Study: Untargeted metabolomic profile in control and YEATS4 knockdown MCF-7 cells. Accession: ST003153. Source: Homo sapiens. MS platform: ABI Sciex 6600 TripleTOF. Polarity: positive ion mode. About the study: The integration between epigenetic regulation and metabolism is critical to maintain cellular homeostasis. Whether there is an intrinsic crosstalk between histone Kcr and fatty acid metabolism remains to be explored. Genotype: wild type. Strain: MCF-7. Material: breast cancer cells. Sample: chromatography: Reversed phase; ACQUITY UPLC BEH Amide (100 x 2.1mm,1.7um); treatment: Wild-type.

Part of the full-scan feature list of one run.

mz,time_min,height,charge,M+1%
136.066,6.00,5.0e3,-,-
227.111,6.00,3.3e3,-,-
82.054,6.00,3.3e3,-,-
200.048,6.00,1.7e3,-,-
422.123,6.00,1.7e3,-,-
388.144,6.00,1.6e3,-,-
108.059,6.00,1.5e3,-,-
816.307,6.02,6.5e3,3,138
979.973,6.02,3.0e3,-,-
233.121,6.02,2.6e3,-,-
700.124,6.02,2.5e3,-,-
252.153,6.02,2.5e3,-,-
699.981,6.02,2.4e3,-,-
817.147,6.02,2.4e3,-,-
816.143,6.02,2.4e3,-,-
983.967,6.02,2.1e3,-,-
983.763,6.02,1.5e3,1,78
464.137,6.03,9.5e3,-,-
816.477,6.03,8.9e3,-,-
380.164,6.03,6.9e3,-,-
816.810,6.03,6.3e3,-,-
100.079,6.03,3.8e3,-,-
979.370,6.03,3.4e3,1,47
820.140,6.03,3.1e3,3,82
642.928,6.03,3.0e3,-,-
347.116,6.03,2.7e3,-,-
819.972,6.03,2.6e3,2,98
700.263,6.03,2.4e3,-,-
980.173,6.03,2.4e3,-,-
984.169,6.03,2.1e3,-,-
984.366,6.03,1.9e3,-,-
820.644,6.03,1.4e3,-,-
979.772,6.04,6.7e3,-,-
721.250,6.04,6.6e3,-,-
979.571,6.04,6.1e3,-,-
873.339,6.04,3.9e3,-,-
867.315,6.04,3.6e3,-,-
492.690,6.04,2.6e3,-,-
400.054,6.04,2.5e3,-,-
371.331,6.04,2.4e3,-,-
852.340,6.04,2.3e3,-,-
702.378,6.04,1.6e3,-,-
272.027,6.04,1.6e3,-,-
417.253,6.05,1.0e4,-,-
619.215,6.05,8.4e3,-,-
285.120,6.05,7.1e3,-,-
442.144,6.05,6.6e3,-,-
621.750,6.05,4.6e3,-,-
749.807,6.05,3.6e3,-,-
606.247,6.05,3.3e3,-,-
971.394,6.05,3.1e3,-,-
421.146,6.05,2.6e3,-,-
949.396,6.05,2.3e3,-,-
355.088,6.05,1.6e3,-,-
730.251,6.05,1.6e3,-,-
802.318,6.06,1.2e4,1,38
922.894,6.06,9.9e3,2,56
261.615,6.06,6.3e3,-,-
956.375,6.06,5.8e3,1,75
541.231,6.06,4.5e3,1,27
747.294,6.06,4.2e3,-,-
780.337,6.06,4.0e3,1,40
727.363,6.06,3.9e3,-,-
513.648,6.06,3.0e3,-,-
875.357,6.06,2.8e3,-,-
931.383,6.06,2.7e3,-,-
397.662,6.06,2.7e3,-,-
1197.510,6.06,2.4e3,-,-
878.360,6.06,2.1e3,-,-
683.275,6.06,1.8e3,-,-
727.870,6.06,1.6e3,-,-
337.108,6.06,1.6e3,-,-
627.204,6.06,1.6e3,-,-
356.094,6.07,1.0e4,-,-
794.832,6.07,9.8e3,-,-
1067.428,6.07,9.1e3,1,42
618.234,6.07,8.5e3,-,-
655.279,6.07,8.5e3,2,50
125.003,6.07,8.0e3,-,-
919.879,6.07,6.1e3,-,-
199.044,6.07,4.9e3,-,-
340.114,6.07,4.7e3,-,-
1059.438,6.07,3.9e3,-,-
1048.439,6.07,3.1e3,2,110
762.297,6.07,1.6e3,-,-
1155.437,6.07,1.6e3,-,-
959.379,6.07,1.6e3,-,-
962.389,6.08,1.3e4,-,-
283.121,6.08,1.1e4,-,-
940.397,6.08,1.0e4,1,46
361.223,6.08,1.0e4,-,-
526.219,6.08,8.8e3,2,49
240.108,6.08,6.4e3,-,-
420.120,6.08,2.4e3,-,-
738.810,6.08,1.6e3,-,-
641.192,6.09,9.1e3,-,-
322.120,6.09,8.6e3,1,27
545.202,6.09,6.9e3,-,-
898.319,6.09,6.8e3,-,-
404.149,6.09,5.6e3,1,36
